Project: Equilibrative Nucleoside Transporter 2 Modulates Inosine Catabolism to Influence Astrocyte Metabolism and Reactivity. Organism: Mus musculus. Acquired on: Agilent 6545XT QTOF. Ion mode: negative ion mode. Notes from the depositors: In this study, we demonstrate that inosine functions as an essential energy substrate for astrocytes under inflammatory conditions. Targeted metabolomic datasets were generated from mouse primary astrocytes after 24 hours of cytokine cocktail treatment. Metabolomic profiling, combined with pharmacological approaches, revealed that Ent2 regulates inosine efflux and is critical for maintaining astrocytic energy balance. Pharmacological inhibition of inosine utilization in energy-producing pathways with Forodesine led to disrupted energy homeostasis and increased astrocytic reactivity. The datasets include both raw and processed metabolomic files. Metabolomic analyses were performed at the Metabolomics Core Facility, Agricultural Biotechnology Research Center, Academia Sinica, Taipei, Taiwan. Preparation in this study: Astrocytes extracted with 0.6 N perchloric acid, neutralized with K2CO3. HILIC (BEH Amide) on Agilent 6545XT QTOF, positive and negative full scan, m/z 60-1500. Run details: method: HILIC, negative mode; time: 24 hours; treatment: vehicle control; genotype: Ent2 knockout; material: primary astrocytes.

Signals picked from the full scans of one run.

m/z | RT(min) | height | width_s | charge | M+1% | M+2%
257.9 | 2.75 | 2.6e2 | 6 | - | - | -
257.9 | 2.89 | 3.1e2 | 9 | - | - | -
173.0 | 2.92 | 3.1e2 | 8 | - | - | -
202.0 | 2.95 | 2.9e2 | 3 | - | - | -
85.0 | 2.96 | 3.3e2 | 3 | - | - | -
287.0 | 3.04 | 3.6e2 | 11 | - | - | -
499.0 | 3.04 | 3.5e2 | 3 | - | - | -
251.0 | 3.05 | 3.4e2 | 3 | - | - | -
74.0 | 3.06 | 3.6e2 | 3 | - | - | -
206.0 | 3.12 | 2.4e2 | 2 | - | - | -
175.0 | 3.13 | 2.7e2 | 3 | - | - | -
202.0 | 3.15 | 3.5e2 | 3 | - | - | -
197.0 | 3.20 | 3.1e2 | 6 | - | - | -
742.8 | 3.30 | 3.4e2 | 4 | - | - | -
644.8 | 3.30 | 3.4e2 | 2 | - | - | -
938.7 | 3.32 | 2.6e2 | 2 | - | - | -
885.8 | 3.33 | 2.7e2 | 6 | - | - | -
1082.7 | 3.38 | 3.2e2 | 6 | - | - | -
1177.7 | 3.39 | 2.8e2 | 5 | - | - | -
1274.7 | 3.40 | 3.3e2 | 14 | - | - | -
1059.7 | 3.47 | 3.0e2 | 5 | - | - | -
1140.8 | 3.48 | 3.0e2 | 7 | - | - | -
1082.7 | 3.48 | 2.9e2 | 5 | - | - | -
991.8 | 3.48 | 2.8e2 | 2 | - | - | -
1335.7 | 3.52 | 2.9e2 | 2 | - | - | -
1139.8 | 3.53 | 3.3e2 | 14 | - | - | -
883.8 | 3.54 | 3.0e2 | 9 | - | - | -
1285.7 | 3.57 | 3.5e2 | 13 | - | - | -
1238.7 | 3.59 | 2.8e2 | 13 | - | - | -
1236.2 | 3.60 | 2.7e2 | 6 | - | - | -
1285.2 | 3.60 | 2.7e2 | 3 | - | - | -
1332.7 | 3.62 | 2.7e2 | 10 | 1 | 127 | -
964.8 | 3.71 | 3.6e2 | 5 | - | - | -
1120.8 | 3.74 | 3.2e2 | 3 | - | - | -
572.9 | 3.74 | 3.1e2 | 3 | - | - | -
1218.8 | 3.74 | 2.5e2 | 3 | - | - | -
966.8 | 3.77 | 3.3e2 | 4 | - | - | -
1083.0 | 3.81 | 3.5e2 | 2 | - | - | -
541.0 | 3.86 | 3.4e2 | 2 | - | - | -
458.9 | 3.86 | 3.4e2 | 6 | - | - | -
434.9 | 3.87 | 3.4e2 | 2 | - | - | -
638.9 | 3.89 | 3.2e2 | 3 | - | - | -
154.9 | 3.99 | 2.9e2 | 9 | - | - | -
131.0 | 4.06 | 2.9e2 | 6 | - | - | -
161.0 | 4.11 | 3.6e2 | 4 | - | - | -
115.0 | 4.13 | 2.7e2 | 4 | - | - | -
220.9 | 4.16 | 3.1e2 | 6 | - | - | -
151.0 | 4.20 | 3.3e2 | 2 | - | - | -
154.9 | 4.27 | 3.3e2 | 12 | - | - | -
173.0 | 4.30 | 3.0e2 | 3 | - | - | -
255.2 | 4.44 | 2.7e2 | 4 | - | - | -
173.0 | 4.46 | 2.8e2 | 4 | - | - | -
100.0 | 4.54 | 2.7e2 | 3 | - | - | -
114.0 | 4.64 | 3.3e2 | 3 | - | - | -
87.0 | 4.67 | 2.5e2 | 2 | - | - | -
217.0 | 4.74 | 3.6e2 | 30 | - | - | -
78.0 | 5.05 | 2.9e2 | 10 | - | - | -
628.1 | 5.08 | 3.5e2 | 2 | - | - | -
87.0 | 5.25 | 2.7e2 | 4 | - | - | -
147.0 | 5.27 | 3.6e2 | 3 | - | - | -
62.0 | 5.28 | 2.7e2 | 8 | - | - | -
87.0 | 5.38 | 3.6e2 | 3 | - | - | -
526.8 | 5.43 | 3.5e2 | 4 | - | - | -
488.9 | 5.44 | 3.5e2 | 4 | - | - | -
412.9 | 5.45 | 3.6e2 | 6 | - | - | -
198.9 | 5.46 | 3.5e2 | 5 | - | - | -
259.0 | 5.47 | 3.6e2 | 3 | - | - | -
80.0 | 5.47 | 2.9e2 | 5 | - | - | -
275.9 | 5.56 | 3.0e2 | 2 | - | - | -
340.6 | 5.67 | 3.6e2 | 2 | - | - | -
425.1 | 5.67 | 3.6e2 | 2 | - | - | -
155.0 | 5.70 | 2.5e2 | 3 | - | - | -
67.0 | 5.73 | 3.4e2 | 11 | - | - | -
165.0 | 5.79 | 3.2e2 | 7 | - | - | -
155.0 | 5.81 | 3.5e2 | 5 | - | - | -
201.0 | 5.90 | 3.0e2 | 5 | - | - | -
284.0 | 5.92 | 3.3e2 | 2 | - | - | -
134.0 | 5.92 | 3.3e2 | 2 | - | - | -
641.9 | 5.92 | 3.0e2 | 4 | - | - | -
86.0 | 5.96 | 3.1e2 | 4 | - | - | -
78.0 | 5.98 | 3.0e2 | 4 | - | - | -
294.0 | 5.99 | 3.6e2 | 7 | - | - | -
173.0 | 6.00 | 3.0e2 | 7 | - | - | -
141.0 | 6.08 | 3.0e2 | 6 | - | - | -
197.0 | 6.10 | 3.3e2 | 5 | - | - | -
123.9 | 6.18 | 3.0e2 | 8 | - | - | -
667.1 | 6.18 | 2.9e2 | 3 | - | - | -
192.0 | 6.25 | 3.4e2 | 10 | - | - | -
435.1 | 6.27 | 3.2e2 | 4 | - | - | -
265.1 | 6.34 | 2.9e2 | 5 | - | - | -
116.9 | 6.42 | 3.4e2 | 11 | - | - | -
174.0 | 6.43 | 3.2e2 | 6 | - | - | -
234.0 | 6.47 | 3.2e2 | 28 | - | - | -
435.1 | 6.49 | 3.0e2 | 3 | - | - | -
80.9 | 6.66 | 3.1e2 | 12 | - | - | -
234.0 | 6.77 | 2.6e2 | 3 | - | - | -
80.9 | 6.81 | 3.2e2 | 14 | - | - | -
234.0 | 6.89 | 3.4e2 | 7 | - | - | -
120.0 | 6.98 | 2.5e2 | 3 | - | - | -
80.9 | 7.14 | 2.9e2 | 6 | - | - | -
167.0 | 7.28 | 3.0e2 | 3 | - | - | -
116.9 | 7.34 | 3.5e2 | 28 | - | - | -
167.0 | 7.46 | 3.1e2 | 7 | - | - | -
257.0 | 7.52 | 3.2e2 | 8 | - | - | -
234.0 | 7.56 | 3.6e2 | 2 | - | - | -
234.0 | 7.66 | 2.9e2 | 5 | - | - | -
221.0 | 7.76 | 2.5e2 | 6 | - | - | -
259.6 | 7.81 | 3.2e2 | 7 | - | - | -
189.0 | 7.84 | 3.5e2 | 5 | - | - | -
417.1 | 7.89 | 2.6e2 | 4 | - | - | -
80.9 | 7.91 | 3.6e2 | 16 | - | - | -
189.0 | 7.91 | 3.3e2 | 6 | - | - | -
116.9 | 8.01 | 3.4e2 | 29 | - | - | -
164.0 | 8.01 | 3.2e2 | 11 | - | - | -
167.0 | 8.03 | 3.5e2 | 13 | - | - | -
417.1 | 8.06 | 3.2e2 | 9 | - | - | -
258.9 | 8.17 | 3.5e2 | 14 | - | - | -
116.9 | 8.23 | 3.3e2 | 22 | - | - | -
66.0 | 8.40 | 3.3e2 | 4 | - | - | -
198.0 | 8.44 | 3.0e2 | 7 | - | - | -
221.0 | 8.52 | 3.2e2 | 4 | - | - | -
336.9 | 8.54 | 3.3e2 | 7 | - | - | -
303.5 | 8.57 | 3.4e2 | 19 | - | - | -
436.1 | 8.58 | 3.6e2 | 3 | - | - | -
66.0 | 8.60 | 2.9e2 | 8 | - | - | -
483.7 | 8.61 | 2.5e2 | 5 | - | - | -
416.1 | 8.67 | 3.5e2 | 11 | - | - | -
252.0 | 8.75 | 3.4e2 | 15 | - | - | -
120.0 | 8.76 | 2.8e2 | 11 | - | - | -
80.9 | 8.83 | 3.4e2 | 2 | - | - | -
66.0 | 8.86 | 3.1e2 | 5 | - | - | -
198.0 | 8.90 | 2.7e2 | 7 | - | - | -
221.0 | 8.92 | 3.1e2 | 4 | - | - | -
234.9 | 8.94 | 3.1e2 | 7 | - | - | -
336.9 | 8.95 | 2.9e2 | 6 | - | - | -
221.0 | 9.06 | 3.3e2 | 6 | - | - | -
198.0 | 9.14 | 3.1e2 | 8 | - | - | -
221.0 | 9.19 | 2.6e2 | 5 | - | - | -
80.9 | 9.20 | 3.2e2 | 22 | - | - | -
137.9 | 9.21 | 2.4e2 | 4 | - | - | -
252.0 | 9.23 | 3.5e2 | 7 | - | - | -
234.9 | 9.23 | 3.5e2 | 25 | - | - | -
233.0 | 9.28 | 3.1e2 | 6 | - | - | -
199.0 | 9.29 | 3.4e2 | 7 | - | - | -
477.7 | 9.31 | 3.0e2 | 7 | - | - | -
221.0 | 9.32 | 2.8e2 | 5 | - | - | -
260.1 | 9.33 | 2.6e2 | 4 | - | - | -
66.0 | 9.35 | 3.2e2 | 4 | - | - | -
116.9 | 9.35 | 3.0e2 | 10 | - | - | -
62.0 | 9.35 | 3.6e2 | 11 | - | - | -
120.0 | 9.36 | 2.3e2 | 5 | - | - | -
483.4 | 9.37 | 3.5e2 | 15 | - | - | -
467.0 | 9.38 | 2.4e2 | 4 | - | - | -
372.1 | 9.43 | 2.9e2 | 5 | - | - | -
120.0 | 9.44 | 2.7e2 | 6 | - | - | -
199.0 | 9.55 | 2.6e2 | 4 | - | - | -
221.0 | 9.59 | 2.6e2 | 5 | - | - | -
467.2 | 9.60 | 2.7e2 | 8 | - | - | -
463.0 | 9.65 | 3.0e2 | 9 | - | - | -
478.1 | 9.68 | 3.0e2 | 10 | - | - | -
233.0 | 9.70 | 3.1e2 | 15 | - | - | -
199.0 | 9.70 | 2.8e2 | 6 | - | - | -
120.0 | 9.70 | 2.7e2 | 3 | - | - | -
372.1 | 9.73 | 2.8e2 | 3 | - | - | -
234.9 | 9.74 | 3.5e2 | 20 | - | - | -
221.0 | 9.77 | 2.7e2 | 4 | - | - | -
116.9 | 9.78 | 2.7e2 | 3 | - | - | -
344.0 | 9.79 | 2.7e2 | 6 | - | - | -
80.9 | 9.80 | 3.0e2 | 7 | - | - | -
281.1 | 9.80 | 3.3e2 | 4 | - | - | -
260.1 | 9.80 | 3.2e2 | 11 | - | - | -
208.0 | 9.87 | 3.0e2 | 8 | - | - | -
489.4 | 9.89 | 3.1e2 | 12 | - | - | -
199.0 | 9.92 | 2.9e2 | 9 | - | - | -
372.1 | 9.94 | 3.2e2 | 5 | - | - | -
62.0 | 9.95 | 2.9e2 | 6 | - | - | -
221.0 | 9.97 | 3.0e2 | 12 | - | - | -
233.0 | 9.97 | 2.8e2 | 4 | - | - | -
272.1 | 9.97 | 2.6e2 | 8 | - | - | -
260.1 | 9.98 | 3.2e2 | 8 | - | - | -
198.0 | 9.99 | 2.9e2 | 3 | - | - | -
466.9 | 10.01 | 3.2e2 | 5 | - | - | -
301.0 | 10.04 | 2.6e2 | 5 | - | - | -
478.1 | 10.06 | 3.0e2 | 2 | - | - | -
467.0 | 10.13 | 3.4e2 | 22 | - | - | -
233.0 | 10.14 | 2.8e2 | 8 | - | - | -
120.0 | 10.14 | 3.5e2 | 8 | - | - | -
372.1 | 10.19 | 3.5e2 | 9 | - | - | -
469.1 | 10.19 | 3.4e2 | 4 | - | - | -
62.0 | 10.22 | 3.2e2 | 13 | - | - | -
468.7 | 10.22 | 3.1e2 | 7 | - | - | -
233.0 | 10.23 | 3.2e2 | 4 | - | - | -
467.3 | 10.24 | 3.6e2 | 3 | - | - | -
234.9 | 10.24 | 3.6e2 | 18 | - | - | -
281.1 | 10.28 | 2.3e2 | 3 | - | - | -
463.0 | 10.29 | 3.2e2 | 4 | - | - | -
120.0 | 10.30 | 3.2e2 | 3 | - | - | -
617.1 | 10.30 | 2.9e2 | 8 | - | - | -
301.0 | 10.30 | 2.5e2 | 8 | - | - | -
344.0 | 10.33 | 3.0e2 | 3 | - | - | -
